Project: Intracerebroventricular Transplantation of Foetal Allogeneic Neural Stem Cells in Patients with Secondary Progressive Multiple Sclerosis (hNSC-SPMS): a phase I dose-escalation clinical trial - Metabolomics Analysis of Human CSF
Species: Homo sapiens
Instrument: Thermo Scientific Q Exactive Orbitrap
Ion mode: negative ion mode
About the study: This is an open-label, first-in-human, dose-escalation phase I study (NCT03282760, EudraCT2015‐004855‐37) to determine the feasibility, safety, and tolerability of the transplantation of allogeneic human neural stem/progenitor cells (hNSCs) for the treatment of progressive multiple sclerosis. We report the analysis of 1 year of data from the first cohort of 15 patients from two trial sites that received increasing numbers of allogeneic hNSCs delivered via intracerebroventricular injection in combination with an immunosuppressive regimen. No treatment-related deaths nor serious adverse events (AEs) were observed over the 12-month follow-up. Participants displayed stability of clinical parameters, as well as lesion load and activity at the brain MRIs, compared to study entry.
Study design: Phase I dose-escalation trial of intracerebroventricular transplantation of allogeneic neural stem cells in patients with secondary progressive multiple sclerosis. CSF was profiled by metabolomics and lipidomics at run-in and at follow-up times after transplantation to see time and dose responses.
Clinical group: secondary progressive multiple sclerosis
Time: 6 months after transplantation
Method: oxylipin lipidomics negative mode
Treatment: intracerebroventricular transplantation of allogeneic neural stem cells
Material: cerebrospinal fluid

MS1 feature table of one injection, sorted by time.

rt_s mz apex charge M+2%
389 201.103 2.2e4 - -
389 161.054 2.3e4 - -
389 170.118 2.2e4 - -
390 145.059 2.6e4 - -
390 141.030 2.2e4 - -
390 267.135 2.2e4 - -
390 214.109 2.1e4 - -
390 228.078 2.6e4 - -
391 132.032 2.4e4 - -
391 447.083 2.2e4 - -
391 127.039 2.4e4 - -
391 202.073 2.3e4 - -
391 162.019 2.3e4 - -
391 202.108 2.2e4 - -
392 155.090 2.3e4 - -
392 187.051 2.9e4 - -
392 212.104 2.4e4 - -
392 258.125 2.4e4 - -
392 141.055 2.3e4 - -
392 186.030 2.1e4 - -
392 201.103 2.1e4 - -
393 174.041 2.5e4 - -
393 172.038 2.4e4 - -
393 160.039 2.1e4 - -
393 168.019 2.1e4 - -
394 112.075 2.5e4 - -
394 159.040 2.2e4 - -
394 242.055 2.5e4 - -
394 193.073 2.3e4 - -
395 224.104 2.9e4 - -
395 227.103 2.9e4 - -
395 182.035 3.1e4 - -
395 196.072 2.5e4 - -
395 196.051 2.4e4 - -
395 108.008 2.4e4 - -
395 248.104 2.3e4 - -
396 220.072 2.9e4 - -
396 186.030 2.1e4 - -
397 163.070 3.0e4 - -
397 214.062 2.4e4 - -
397 202.108 2.4e4 - -
397 223.073 2.3e4 - -
397 141.055 2.2e4 - -
397 271.120 2.0e4 - -
398 278.151 2.0e4 - -
399 228.078 2.2e4 - -
399 148.059 2.3e4 - -
399 100.932 2.2e4 - -
399 115.014 2.6e4 - -
400 134.011 2.8e4 - -
400 222.078 2.7e4 - -
400 233.129 2.3e4 - -
400 112.075 2.2e4 - -
400 191.101 2.1e4 - -
400 239.104 2.0e4 - -
400 119.043 2.7e4 - -
400 252.135 2.1e4 - -
401 294.146 2.6e4 - -
401 267.135 2.5e4 - -
402 225.160 2.4e4 - -
402 117.008 2.5e4 - -
402 224.104 2.3e4 - -
403 108.008 2.3e4 - -
403 170.118 2.6e4 - -
404 174.041 2.3e4 - -
404 128.012 2.2e4 - -
404 194.047 2.8e4 - -
404 219.077 2.7e4 - -
404 122.011 2.3e4 - -
405 220.072 2.3e4 - -
405 160.062 2.6e4 - -
405 196.051 2.2e4 - -
405 145.059 2.6e4 - -
406 224.031 6.9e4 - -
406 184.087 3.3e4 - -
406 258.136 2.3e4 - -
406 201.103 2.3e4 - -
406 166.069 2.1e4 - -
407 224.104 2.3e4 - -
407 168.019 2.1e4 - -
407 248.104 2.0e4 - -
408 511.234 2.2e4 - -
408 215.082 2.2e4 - -
408 447.082 2.0e4 - -
408 168.043 2.3e4 - -
408 266.151 2.0e4 - -
409 127.039 2.3e4 - -
409 258.125 2.3e4 - -
409 193.052 2.1e4 - -
409 242.093 2.1e4 - -
409 209.083 2.4e4 - -
409 115.014 2.3e4 - -
411 159.040 2.8e4 - -
411 214.062 2.4e4 - -
411 213.124 2.3e4 - -
411 255.125 2.0e4 - -
411 272.151 2.4e4 - -
411 287.152 2.1e4 - -
412 225.160 2.7e4 - -
412 214.109 2.5e4 - -
412 235.145 2.4e4 - -
412 136.076 2.3e4 - -
412 112.075 2.2e4 - -
412 218.105 2.1e4 - -
412 316.075 2.8e4 - -
412 239.104 2.1e4 - -
413 146.046 2.2e4 - -
413 117.008 2.1e4 - -
413 160.062 2.1e4 - -
414 148.059 2.1e4 - -
414 126.019 2.4e4 - -
414 189.041 2.2e4 - -
414 142.015 2.0e4 - -
414 201.103 2.0e4 - -
415 267.135 2.3e4 - -
415 186.041 2.1e4 - -
418 242.093 2.3e4 - -
